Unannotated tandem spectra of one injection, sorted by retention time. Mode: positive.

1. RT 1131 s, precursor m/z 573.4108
['135.1321' '98'; '144.0932' '91'; '173.0707' '82'; '184.9463' '71'; '188.0857' '86'; '231.1545' '68'; '253.1350' '79'; '255.1943' '79'; '269.1176' '63'; '337.1357' '64'; '340.3298' '70'; '352.1657' '71'; '359.1697' '84'; '457.3010' '71'; '459.3505' '70'; '475.5642' '70'; '487.3112' '64'; '503.3904' '75'; '505.4153' '80'; '527.4042' '79'; '548.2057' '64'; '557.3962' '64'; '570.3503' '66'; '570.8352' '100'; '571.3687' '48'; '571.4231' '73'; '571.4708' '43']

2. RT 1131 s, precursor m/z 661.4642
['163.1071' '56'; '173.0752' '64'; '207.1247' '61'; '226.9315' '68'; '228.1474' '75'; '323.1986' '50'; '347.7462' '64'; '373.2499' '67'; '443.2965' '54'; '455.3410' '78'; '464.2520' '53'; '481.3805' '50'; '496.7234' '61'; '525.3083' '64'; '528.1678' '60'; '531.3203' '44'; '572.2579' '58'; '575.5001' '67'; '595.4124' '58'; '607.4095' '60'; '615.4579' '51'; '626.9745' '49'; '638.4991' '58'; '644.5635' '54'; '655.4478' '50'; '657.5873' '54'; '658.5086' '63'; '659.4180' '90'; '659.4647' '100'; '659.5343' '50']

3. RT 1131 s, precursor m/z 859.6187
['92.0342' '5'; '180.9835' '6'; '207.2193' '6'; '232.8370' '5'; '284.2523' '5'; '306.1197' '6'; '315.1515' '12'; '316.1352' '5'; '331.1618' '5'; '341.2594' '6'; '351.2848' '5'; '360.7859' '5'; '361.2661' '6'; '369.1813' '5'; '372.1618' '4'; '435.3870' '5'; '441.2997' '100'; '442.0068' '6'; '442.1617' '5'; '442.1978' '5'; '442.3008' '36'; '442.7226' '5'; '443.2969' '13'; '444.3130' '5'; '447.3622' '4'; '464.3292' '5'; '481.3456' '5'; '504.3912' '5'; '557.4620' '6'; '579.3692' '7'; '606.0222' '5'; '770.7048' '5'; '817.9872' '5'; '835.0325' '5'; '838.7059' '5'; '857.5406' '5']

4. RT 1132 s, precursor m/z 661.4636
['217.1009' '51'; '261.1235' '40'; '286.9773' '47'; '311.2886' '40'; '324.1086' '44'; '345.1314' '45'; '432.8001' '39'; '439.2043' '42'; '441.2923' '32'; '481.1848' '45'; '495.2659' '59'; '525.2955' '36'; '529.4044' '48'; '532.2888' '37'; '555.8193' '39'; '567.4222' '36'; '587.4995' '40'; '591.3361' '45'; '608.4018' '40'; '610.3032' '48'; '615.4471' '37'; '618.9628' '38'; '627.3293' '52'; '627.5637' '54'; '629.6945' '42'; '639.8839' '51'; '640.5436' '39'; '645.5857' '47'; '657.4222' '40'; '657.9072' '41'; '658.3647' '49'; '658.4150' '30'; '658.5530' '40'; '659.4933' '92'; '659.5526' '100'; '659.6389' '67']

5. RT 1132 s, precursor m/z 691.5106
['153.0466' '66'; '157.1213' '66'; '167.1456' '66'; '217.1046' '70'; '224.1670' '72'; '257.1028' '67'; '276.1737' '69'; '311.9140' '58'; '321.1700' '61'; '339.2958' '66'; '351.3451' '70'; '355.2769' '70'; '361.2478' '69'; '362.9559' '67'; '379.2072' '62'; '384.3833' '59'; '407.3044' '69'; '410.4435' '84'; '455.3120' '81'; '466.2447' '59'; '495.3456' '64'; '499.9810' '59'; '531.4717' '61'; '541.3500' '62'; '544.3131' '78'; '548.3417' '72'; '576.1219' '62'; '579.0397' '69'; '631.5588' '61'; '657.9072' '69'; '669.9535' '62'; '680.5817' '67'; '687.4968' '83'; '688.5178' '59'; '689.3807' '94'; '689.4862' '100']

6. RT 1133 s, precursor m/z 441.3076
['155.0475' '32'; '171.0096' '40'; '172.0729' '46'; '173.0743' '34'; '173.0926' '35'; '182.8951' '37'; '195.0996' '33'; '219.8551' '34'; '221.0105' '34'; '230.1241' '36'; '244.2314' '35'; '260.7504' '29'; '268.0676' '33'; '285.2770' '31'; '295.0099' '30'; '315.1638' '50'; '323.9079' '30'; '340.8114' '33'; '354.3507' '33'; '363.3995' '34'; '371.1632' '30'; '381.1979' '35'; '384.3130' '30'; '384.3754' '32'; '421.3652' '93'; '422.3481' '57'; '422.3755' '52'; '436.3517' '29'; '438.2346' '100'; '438.7662' '39'; '439.2404' '45'; '439.3713' '81']

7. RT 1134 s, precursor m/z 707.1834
['88.1207' '10'; '97.0330' '8'; '109.0265' '14'; '113.0561' '8'; '125.8553' '8'; '145.0471' '29'; '161.1155' '11'; '173.0795' '11'; '207.2155' '11'; '208.2063' '8'; '225.2216' '19'; '226.2205' '8'; '243.2380' '8'; '255.0738' '9'; '267.9731' '8'; '313.2757' '9'; '317.2634' '8'; '318.2680' '10'; '323.2635' '8'; '324.0225' '10'; '369.2622' '33'; '370.2691' '13'; '371.2674' '8'; '376.9702' '8'; '387.2736' '100'; '388.2775' '23'; '389.2771' '17'; '390.2812' '12'; '408.2780' '10'; '432.3115' '8'; '481.3811' '8'; '523.4847' '13'; '614.4006' '10'; '634.0869' '8'; '705.3677' '12'; '705.4760' '58']

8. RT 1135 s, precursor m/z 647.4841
['109.1001' '28'; '129.9927' '22'; '217.1057' '100'; '242.1458' '21'; '242.9269' '25'; '267.1170' '29'; '313.3251' '23'; '317.1238' '21'; '321.2556' '22'; '333.2519' '22'; '363.1607' '23'; '398.7063' '24'; '446.2397' '24'; '463.3997' '25'; '484.3027' '23'; '489.2824' '21'; '499.0068' '21'; '510.4669' '21'; '510.7818' '27'; '533.3500' '31'; '601.4946' '27'; '623.8050' '25'; '627.4890' '33'; '627.5388' '21'; '628.4938' '17'; '643.5039' '24'; '644.5179' '21'; '645.4573' '26'; '645.4973' '16']

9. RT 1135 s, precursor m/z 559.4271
['170.9990' '60'; '173.0848' '33'; '217.1016' '49'; '270.1541' '44'; '271.1625' '47'; '336.1612' '40'; '363.2214' '46'; '422.1712' '43'; '423.2467' '46'; '443.1087' '46'; '451.8659' '43'; '478.4077' '51'; '501.3571' '40'; '504.4144' '40'; '516.3566' '41'; '543.4127' '48'; '557.3271' '36'; '557.3826' '88'; '557.4396' '100'; '557.4930' '41'; '557.5475' '54']

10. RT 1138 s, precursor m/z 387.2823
['85.9096' '10'; '109.0232' '15'; '111.1197' '8'; '115.9654' '9'; '128.0575' '13'; '137.1271' '8'; '145.0555' '9'; '151.1419' '11'; '157.9007' '8'; '197.1456' '12'; '207.2053' '9'; '210.1869' '8'; '211.1460' '8'; '226.2249' '9'; '226.9559' '10'; '250.9111' '8'; '251.2044' '8'; '253.9056' '12'; '257.9013' '9'; '271.1823' '9'; '287.1223' '9'; '291.1632' '8'; '299.1334' '9'; '300.1290' '8'; '317.9715' '9'; '351.2581' '9'; '359.1817' '8'; '364.1400' '9'; '369.2645' '23'; '370.2717' '16'; '372.1287' '9'; '372.2477' '11'; '384.3184' '12'; '385.1700' '12'; '385.2332' '100'; '385.3145' '17']

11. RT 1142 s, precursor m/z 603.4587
['129.9855' '46'; '167.0166' '42'; '173.0774' '41'; '179.1166' '43'; '186.0792' '49'; '224.1128' '41'; '317.7470' '41'; '342.0905' '45'; '353.3279' '43'; '367.1913' '46'; '369.3531' '41'; '396.4036' '47'; '424.1024' '61'; '426.9353' '43'; '430.8510' '41'; '433.2256' '41'; '477.1144' '43'; '484.0737' '44'; '486.2393' '46'; '501.9754' '60'; '530.9290' '46'; '533.4681' '55'; '540.1776' '53'; '551.7571' '51'; '569.8650' '46'; '570.6160' '46'; '574.5545' '43'; '574.6547' '47'; '583.4815' '45'; '594.5623' '43'; '597.3969' '42'; '597.4582' '41'; '600.3437' '51'; '600.4763' '57'; '601.3524' '48'; '601.4744' '100']

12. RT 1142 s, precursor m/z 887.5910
['183.0778' '45'; '265.9628' '54'; '287.1418' '48'; '291.1182' '47'; '297.2388' '64'; '325.3021' '45'; '353.2718' '49'; '399.2180' '53'; '441.2985' '100'; '442.3060' '53'; '457.3644' '65'; '465.3626' '42'; '467.2425' '48'; '469.3260' '89'; '470.2531' '52'; '470.3184' '36'; '471.2593' '65'; '472.2957' '40'; '472.4265' '53'; '475.3473' '45'; '510.2768' '52'; '562.9683' '49'; '571.2960' '81'; '572.3431' '40'; '631.5321' '43'; '725.4883' '29'; '726.5020' '53'; '726.5449' '40'; '727.6558' '39'; '825.7890' '31'; '853.6652' '47'; '866.8097' '49'; '883.5462' '60'; '884.8014' '29'; '885.5267' '29']

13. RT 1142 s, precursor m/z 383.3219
['149.1320' '83'; '169.8060' '82'; '173.0739' '54'; '180.9030' '68'; '188.1210' '77'; '196.8461' '100'; '232.9491' '83'; '233.7548' '66'; '240.2257' '57'; '243.8702' '86'; '248.0121' '54'; '267.2139' '80'; '267.9041' '57'; '270.2646' '57'; '337.7313' '55'; '345.4116' '62'; '348.2917' '58'; '351.7136' '55'; '366.1470' '65'; '367.1608' '82'; '381.2942' '46']

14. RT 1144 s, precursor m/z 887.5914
['129.9903' '34'; '168.0551' '26'; '236.9888' '30'; '237.9703' '31'; '319.2324' '23'; '337.1469' '35'; '409.3150' '36'; '422.4817' '29'; '441.2968' '100'; '444.2655' '28'; '449.2927' '25'; '463.3180' '23'; '465.2865' '23'; '465.3637' '35'; '466.3862' '25'; '468.3525' '25'; '469.3250' '71'; '469.3825' '30'; '470.3378' '28'; '471.2428' '38'; '472.3020' '31'; '484.2892' '31'; '505.2234' '30'; '524.6248' '30'; '559.5179' '25'; '575.6534' '25'; '582.4686' '31'; '682.7065' '26'; '687.5097' '25'; '725.5220' '33'; '729.6289' '25'; '757.5839' '23'; '813.0204' '28'; '821.5781' '28'; '823.5850' '29'; '885.8181' '24']

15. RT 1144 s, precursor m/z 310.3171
['111.1170' '23'; '130.9725' '18'; '156.1323' '22'; '156.1721' '21'; '169.9854' '19'; '175.9559' '24'; '180.8070' '15'; '182.0240' '20'; '189.9246' '18'; '193.1225' '15'; '198.1864' '16'; '215.1148' '18'; '226.2114' '16'; '226.2457' '18'; '226.9407' '16'; '234.1997' '21'; '234.2363' '21'; '239.7852' '24'; '254.2448' '31'; '267.9633' '15'; '268.2598' '17'; '268.3007' '100'; '269.3047' '41'; '279.8204' '22'; '293.1735' '20'; '294.8218' '17'; '295.0918' '19'; '308.1675' '17']

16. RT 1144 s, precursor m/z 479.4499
['125.1114' '18'; '141.0751' '23'; '142.9251' '18'; '158.9978' '23'; '163.8146' '16'; '191.1279' '18'; '197.8699' '18'; '210.0886' '15'; '211.0243' '18'; '223.0775' '17'; '225.0886' '17'; '225.1435' '47'; '268.0447' '18'; '293.2212' '17'; '301.2573' '23'; '321.3291' '47'; '367.3751' '17'; '371.1666' '18'; '377.2135' '15'; '377.3952' '16'; '390.9783' '15'; '398.3206' '16'; '405.3725' '17'; '421.3610' '39'; '422.3646' '26'; '423.3863' '17'; '441.2961' '68'; '442.3146' '17'; '444.6725' '20'; '460.1490' '16'; '461.4268' '100'; '462.2433' '23'; '462.4265' '58'; '476.2723' '17'; '477.3066' '17'; '477.4214' '26']

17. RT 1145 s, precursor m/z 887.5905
['109.1001' '34'; '129.9859' '33'; '167.1019' '43'; '213.0097' '36'; '260.9370' '34'; '265.9503' '38'; '315.0998' '45'; '347.9993' '38'; '387.2960' '52'; '399.2271' '35'; '441.3003' '100'; '442.3012' '89'; '465.0208' '35'; '466.3846' '37'; '469.3263' '38'; '470.3580' '34'; '471.2390' '60'; '519.3505' '34'; '526.2921' '38'; '568.5228' '43'; '571.3071' '36'; '582.1426' '50'; '585.4559' '41'; '600.4604' '34'; '603.1409' '42'; '611.9319' '37'; '622.4637' '50'; '696.6260' '40'; '754.9137' '37'; '798.7325' '37'; '867.7220' '41'; '883.6534' '34'; '884.5963' '41'; '885.0798' '34'; '885.5121' '47'; '885.6129' '35']

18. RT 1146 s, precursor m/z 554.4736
['133.1086' '60'; '146.1206' '66'; '173.0796' '57'; '180.0906' '90'; '197.9680' '62'; '211.2458' '78'; '221.1337' '78'; '283.0896' '63'; '283.1733' '56'; '322.7450' '76'; '323.1742' '68'; '339.3178' '65'; '355.2094' '54'; '357.9455' '72'; '364.9798' '56'; '371.1732' '57'; '411.7471' '54'; '425.6996' '74'; '442.3031' '53'; '449.3733' '53'; '455.2612' '53'; '480.9885' '74'; '486.3636' '62'; '489.8902' '54'; '497.2745' '54'; '507.8443' '85'; '510.3232' '57'; '515.2448' '51'; '523.3587' '57'; '525.9984' '56'; '533.8007' '56'; '537.4369' '100'; '538.4245' '93'; '539.4347' '59'; '540.4752' '81'; '551.5063' '69']

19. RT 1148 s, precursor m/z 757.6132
['248.0375' '3'; '339.2853' '100'; '340.2887' '28'; '383.3058' '5'; '440.9406' '3'; '441.3034' '12'; '442.3046' '5']

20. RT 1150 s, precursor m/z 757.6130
['170.9960' '3'; '265.8363' '3'; '299.2565' '3'; '339.2856' '100'; '340.2898' '14'; '341.2978' '3'; '371.1646' '3'; '383.3078' '6'; '431.9259' '3'; '435.2994' '3'; '441.2986' '19'; '442.2939' '7'; '580.4711' '3'; '673.4233' '3'; '714.9343' '3'; '754.9827' '4']

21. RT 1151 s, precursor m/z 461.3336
['125.9357' '56'; '129.8792' '82'; '157.0987' '53'; '157.1985' '54'; '187.1100' '59'; '191.1775' '62'; '201.0522' '53'; '235.1022' '54'; '243.2091' '82'; '254.0957' '59'; '263.1309' '62'; '357.1700' '69'; '370.0159' '54'; '375.4260' '51'; '376.8542' '54'; '381.2678' '71'; '394.2082' '60'; '401.1579' '56'; '403.2454' '51'; '426.7758' '59'; '429.2959' '53'; '431.1949' '65'; '441.2962' '60'; '458.3251' '94'; '459.3459' '100']

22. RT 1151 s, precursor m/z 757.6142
['78.1109' '6'; '98.1294' '7'; '116.0811' '5'; '129.9881' '6'; '137.1317' '6'; '145.9653' '6'; '163.1505' '6'; '178.8347' '6'; '180.1279' '6'; '192.1364' '6'; '193.1142' '6'; '201.1308' '7'; '233.2292' '6'; '235.2182' '6'; '248.2164' '6'; '309.1361' '8'; '325.2721' '7'; '339.2406' '6'; '339.2875' '100'; '340.2918' '31'; '341.2939' '5'; '343.1154' '8'; '395.2726' '7'; '401.9555' '5'; '403.3174' '7'; '413.2861' '10'; '417.1519' '7'; '419.1013' '6'; '433.2596' '7'; '441.2964' '16'; '501.2899' '6'; '564.4249' '6'; '672.4333' '7'; '719.5837' '6'; '741.6690' '5'; '755.0225' '9']

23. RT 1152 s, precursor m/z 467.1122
['120.9779' '73'; '121.1027' '100'; '126.1234' '73'; '130.1652' '90'; '143.9740' '82'; '145.1034' '84'; '155.1416' '73'; '178.0876' '80'; '200.0907' '78'; '255.0929' '73'; '280.2635' '76'; '298.2870' '71'; '299.1539' '82'; '331.0934' '73'; '336.0370' '74'; '342.2643' '80'; '374.2508' '92'; '382.2712' '73'; '385.2890' '90'; '386.2194' '98'; '401.2337' '69'; '410.3305' '69'; '422.9688' '88'; '423.3741' '71'; '427.2769' '63'; '453.4283' '69'; '460.1534' '76'; '464.2930' '69'; '465.3532' '82'; '465.4455' '78']

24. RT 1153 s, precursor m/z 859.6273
['129.9863' '4'; '162.9091' '5'; '173.8738' '5'; '223.2263' '6'; '259.1396' '5'; '274.2256' '5'; '295.9438' '5'; '304.9651' '7'; '314.8347' '5'; '315.1561' '8'; '316.1568' '5'; '347.1494' '6'; '368.9448' '5'; '371.1577' '5'; '380.2659' '6'; '388.2874' '5'; '397.2371' '8'; '430.7983' '8'; '436.9297' '5'; '439.2876' '6'; '441.2958' '100'; '441.4720' '5'; '442.2979' '35'; '443.2982' '11'; '444.1356' '5'; '469.3008' '5'; '477.2895' '6'; '489.3482' '6'; '560.5167' '5'; '570.4984' '5'; '815.5652' '5'; '837.9924' '6'; '838.8165' '5'; '856.1913' '5'; '856.2099' '6'; '856.5772' '6']

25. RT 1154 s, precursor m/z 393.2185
['101.0912' '81'; '129.9973' '51'; '137.0690' '46'; '145.0125' '60'; '149.0232' '58'; '163.8047' '51'; '213.8181' '46'; '229.9674' '56'; '232.1002' '74'; '232.2033' '59'; '233.1930' '51'; '244.0327' '44'; '263.8484' '54'; '281.7419' '47'; '307.9759' '46'; '311.9987' '43'; '315.1530' '68'; '317.8405' '67'; '319.2400' '64'; '331.1735' '46'; '332.2937' '52'; '337.1512' '46'; '390.2571' '40'; '391.0656' '51'; '391.2782' '100'; '391.3481' '100']

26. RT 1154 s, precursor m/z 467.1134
['146.1219' '73'; '157.0865' '87'; '198.1307' '87'; '201.9364' '75'; '267.1531' '90'; '303.0569' '63'; '325.1597' '68'; '345.1133' '67'; '353.0674' '70'; '404.9825' '58'; '425.3269' '55'; '447.4091' '68'; '447.8350' '85'; '459.0148' '65'; '464.3067' '100'; '465.3087' '63'; '465.3647' '53'; '465.4096' '73']

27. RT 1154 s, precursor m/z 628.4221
['151.1102' '39'; '175.0254' '32'; '215.1502' '34'; '217.1116' '40'; '239.1266' '37'; '273.1953' '33'; '286.9337' '31'; '295.2701' '36'; '301.2095' '46'; '302.9113' '40'; '308.0946' '40'; '310.3310' '40'; '318.2238' '35'; '327.8245' '31'; '394.9955' '32'; '407.3049' '35'; '426.1189' '34'; '439.0379' '34'; '453.1492' '33'; '470.3238' '32'; '476.7598' '29'; '479.3882' '31'; '479.8066' '37'; '481.2988' '40'; '483.3138' '36'; '547.2662' '42'; '568.3715' '33'; '573.4265' '29'; '589.0496' '30'; '624.5017' '33'; '624.7206' '35'; '625.6287' '100'; '625.9366' '60'; '626.4207' '29'; '626.4749' '29'; '626.6340' '33']

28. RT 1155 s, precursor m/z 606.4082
['107.9705' '22'; '150.1272' '29'; '173.0779' '100'; '185.8958' '20'; '188.1031' '30'; '215.1391' '27'; '217.0995' '25'; '232.9901' '31'; '261.1212' '19'; '299.1275' '22'; '299.9439' '21'; '310.3104' '48'; '354.0825' '23'; '357.3294' '20'; '407.9167' '20'; '417.3732' '20'; '426.3871' '19'; '429.2976' '25'; '441.2905' '20'; '453.2520' '24'; '455.2692' '38'; '540.5234' '22'; '542.4315' '20'; '565.9792' '31'; '568.9615' '30'; '581.3141' '29'; '588.2303' '20'; '590.5254' '21'; '603.4110' '45'; '603.4792' '50'; '603.9226' '39'; '604.2677' '20'; '604.3117' '21'; '604.4201' '61'; '604.5018' '24']

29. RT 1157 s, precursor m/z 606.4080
['133.0903' '25'; '146.8397' '21'; '150.1285' '20'; '173.0773' '100'; '183.2050' '19'; '226.9501' '19'; '243.1474' '27'; '246.0734' '20'; '293.1330' '19'; '301.1371' '20'; '305.1566' '18'; '310.2959' '18'; '315.1847' '21'; '321.1346' '23'; '322.2448' '19'; '382.3300' '24'; '410.3632' '21'; '441.1003' '21'; '441.2870' '21'; '455.2769' '19'; '524.2928' '22'; '537.4167' '27'; '585.5333' '18'; '587.4613' '19'; '590.5690' '22'; '594.8895' '18'; '595.4105' '21'; '595.9093' '19'; '601.1193' '20'; '603.4026' '67'; '603.4380' '26'; '603.5502' '18'; '603.9088' '34'; '604.4340' '24'; '604.8679' '25'; '604.9021' '19']

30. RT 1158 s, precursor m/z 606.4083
['118.9699' '26'; '129.9833' '32'; '173.0766' '100'; '217.1011' '25'; '241.1119' '30'; '251.1502' '24'; '255.2321' '25'; '281.0499' '27'; '281.2701' '24'; '283.2463' '30'; '306.2170' '25'; '319.9297' '29'; '331.1616' '30'; '333.1494' '29'; '353.0719' '50'; '414.1404' '27'; '439.2575' '25'; '469.9037' '28'; '476.1935' '28'; '478.7550' '27'; '499.1836' '25'; '525.3764' '30'; '541.4368' '28'; '542.4236' '25'; '546.4081' '24'; '554.1630' '26'; '587.5175' '25'; '592.5792' '29'; '602.4406' '26'; '603.4102' '70'; '604.1810' '28'; '604.4104' '69']

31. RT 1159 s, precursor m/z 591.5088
['173.0769' '100'; '173.1402' '6'; '174.0793' '7'; '175.0301' '8'; '177.1350' '9'; '217.1055' '8'; '230.8398' '8'; '233.9223' '7'; '236.9824' '7'; '260.9428' '6'; '265.9759' '8'; '286.1949' '9'; '302.1903' '8'; '305.1626' '6'; '315.1555' '7'; '335.2597' '10'; '337.1428' '7'; '366.2614' '7'; '382.2977' '7'; '389.2049' '7'; '440.9315' '7'; '453.0503' '7'; '455.3296' '8'; '479.3039' '7'; '523.0797' '6'; '524.9659' '6'; '529.3620' '6'; '555.3256' '7'; '571.4580' '7'; '571.8387' '8'; '579.9199' '6'; '588.4001' '10'; '589.0912' '6'; '589.3967' '22'; '589.5228' '7'; '589.5647' '6']

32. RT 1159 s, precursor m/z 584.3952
['111.1111' '34'; '160.0434' '32'; '173.0761' '46'; '199.1428' '34'; '212.1591' '40'; '226.9484' '55'; '228.1986' '42'; '235.0226' '29'; '253.7815' '36'; '278.2477' '33'; '283.2637' '31'; '329.2342' '35'; '385.1870' '48'; '411.0883' '44'; '449.5328' '36'; '452.4027' '31'; '494.2513' '41'; '510.2054' '30'; '541.4393' '100'; '542.3035' '41'; '573.9018' '31'; '574.3739' '30'; '581.3583' '30'; '581.9061' '64'; '582.0408' '33'; '582.3955' '79']

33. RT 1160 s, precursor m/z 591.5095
['46.0113' '8'; '173.0296' '8'; '173.0773' '100'; '174.0784' '11'; '175.0829' '6'; '210.1895' '6'; '213.9370' '6'; '217.0808' '7'; '241.1183' '7'; '242.2446' '6'; '309.1463' '7'; '309.2023' '6'; '340.3446' '9'; '355.3552' '6'; '364.9678' '6'; '399.9346' '7'; '405.2699' '7'; '408.9202' '7'; '410.2816' '6'; '440.9530' '8'; '441.3107' '7'; '457.6672' '6'; '472.8900' '6'; '474.7313' '6'; '487.3069' '7'; '517.8494' '7'; '521.3790' '6'; '529.2754' '6'; '529.4586' '6'; '544.9301' '6'; '562.3505' '8'; '588.5140' '6'; '588.5580' '8'; '589.3898' '21'; '589.4775' '13'; '589.5370' '8']

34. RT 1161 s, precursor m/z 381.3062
['125.1329' '49'; '171.1343' '68'; '181.9543' '45'; '199.0504' '53'; '243.9547' '51'; '252.8758' '66'; '275.1591' '52'; '284.2829' '56'; '284.3131' '53'; '305.0937' '45'; '315.1597' '48'; '343.1929' '52'; '362.2812' '53'; '367.7339' '57'; '377.9601' '57'; '379.0908' '66'; '379.1981' '100']

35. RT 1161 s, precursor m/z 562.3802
['110.1128' '43'; '122.9451' '30'; '124.0776' '44'; '126.0317' '34'; '157.9031' '34'; '171.0458' '36'; '207.0248' '30'; '220.1297' '41'; '232.9800' '29'; '261.1363' '27'; '282.2830' '35'; '289.2305' '33'; '310.3096' '30'; '323.2241' '31'; '340.2422' '36'; '384.2506' '35'; '453.3859' '34'; '456.1447' '36'; '463.2325' '36'; '472.3065' '27'; '473.3842' '33'; '498.9222' '33'; '502.3824' '32'; '515.3990' '34'; '522.3754' '33'; '548.3183' '30'; '551.4032' '33'; '551.8847' '45'; '559.3765' '100'; '559.5066' '71'; '560.3749' '48'; '560.3869' '40'; '560.4497' '34'; '560.5350' '58'; '560.8777' '34']

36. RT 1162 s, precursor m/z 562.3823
['153.1573' '20'; '155.0994' '32'; '173.0820' '21'; '203.0320' '21'; '210.1145' '18'; '217.1073' '29'; '221.1110' '20'; '232.1270' '22'; '282.2761' '21'; '300.9706' '24'; '307.2945' '22'; '309.3354' '26'; '357.1360' '20'; '367.3483' '19'; '377.2096' '22'; '389.2054' '27'; '409.2706' '21'; '429.2915' '25'; '437.2248' '21'; '455.3433' '20'; '481.2062' '20'; '482.9104' '21'; '507.4222' '25'; '508.2654' '19'; '523.2898' '20'; '542.3873' '21'; '546.5344' '24'; '553.3956' '26'; '557.6127' '20'; '558.1063' '21'; '559.3840' '100'; '559.5181' '80'; '559.8917' '27'; '560.3859' '43'; '560.5159' '28']

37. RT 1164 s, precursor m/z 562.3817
['120.9911' '34'; '171.0746' '22'; '173.0823' '25'; '189.0755' '25'; '190.1224' '24'; '217.0979' '27'; '279.9539' '20'; '281.0373' '32'; '315.0998' '19'; '320.1686' '20'; '337.1364' '25'; '399.2153' '20'; '439.2587' '24'; '477.2941' '19'; '498.9047' '21'; '515.4526' '29'; '524.9490' '19'; '542.2490' '19'; '546.4421' '19'; '551.8742' '28'; '552.5305' '26'; '558.2999' '22'; '558.3516' '19'; '559.1043' '20'; '559.1467' '25'; '559.4032' '77'; '559.4738' '20'; '559.5161' '75'; '559.8934' '26'; '560.3799' '100'; '560.5301' '33'; '560.8799' '19']

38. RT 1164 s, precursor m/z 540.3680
['116.0661' '29'; '119.0614' '42'; '122.0992' '37'; '127.1470' '32'; '223.1016' '31'; '226.9470' '34'; '237.9675' '45'; '243.9549' '33'; '277.2166' '31'; '281.2934' '34'; '282.2744' '100'; '295.1571' '30'; '344.7841' '49'; '365.9653' '32'; '382.2753' '36'; '406.9552' '30'; '441.3004' '68'; '442.2968' '44'; '443.3007' '39'; '471.3470' '35'; '504.3207' '31'; '515.4030' '36'; '521.4346' '31'; '529.8718' '30'; '536.9691' '32'; '537.2343' '21'; '537.4214' '31'; '537.5240' '45'; '537.8589' '36'; '538.3830' '27'; '538.5891' '41']

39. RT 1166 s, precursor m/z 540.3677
['151.1416' '52'; '173.0793' '100'; '203.0347' '38'; '224.8138' '34'; '226.9915' '41'; '232.1329' '42'; '272.2217' '34'; '282.2789' '65'; '284.2851' '55'; '299.3033' '34'; '300.3043' '38'; '302.9209' '38'; '334.8956' '53'; '337.1466' '43'; '385.9998' '35'; '386.2111' '40'; '403.9247' '36'; '415.2187' '39'; '417.7410' '38'; '428.2609' '41'; '432.6918' '34'; '441.2966' '98'; '442.3043' '79'; '461.3618' '48'; '469.2829' '37'; '474.3150' '39'; '479.7618' '41'; '495.6682' '54'; '498.2993' '35'; '499.3083' '36'; '502.2657' '41'; '529.3611' '36'; '529.8457' '43'; '537.3432' '39'; '537.5213' '55'; '538.3790' '38']

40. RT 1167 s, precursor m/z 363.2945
['86.0995' '65'; '120.0906' '61'; '161.0244' '58'; '222.1301' '67'; '226.9555' '55'; '261.1295' '51'; '272.0904' '62'; '275.1455' '54'; '305.1524' '55'; '325.0511' '54'; '343.3141' '57'; '360.6876' '68'; '361.1448' '52'; '361.1981' '61'; '361.2314' '41'; '361.2661' '100'; '361.2926' '52']

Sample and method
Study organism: Microbial and fungal isolates from lichen
MS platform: maXis
Material: agar culture extract
Study: Lichen isolates
MassIVE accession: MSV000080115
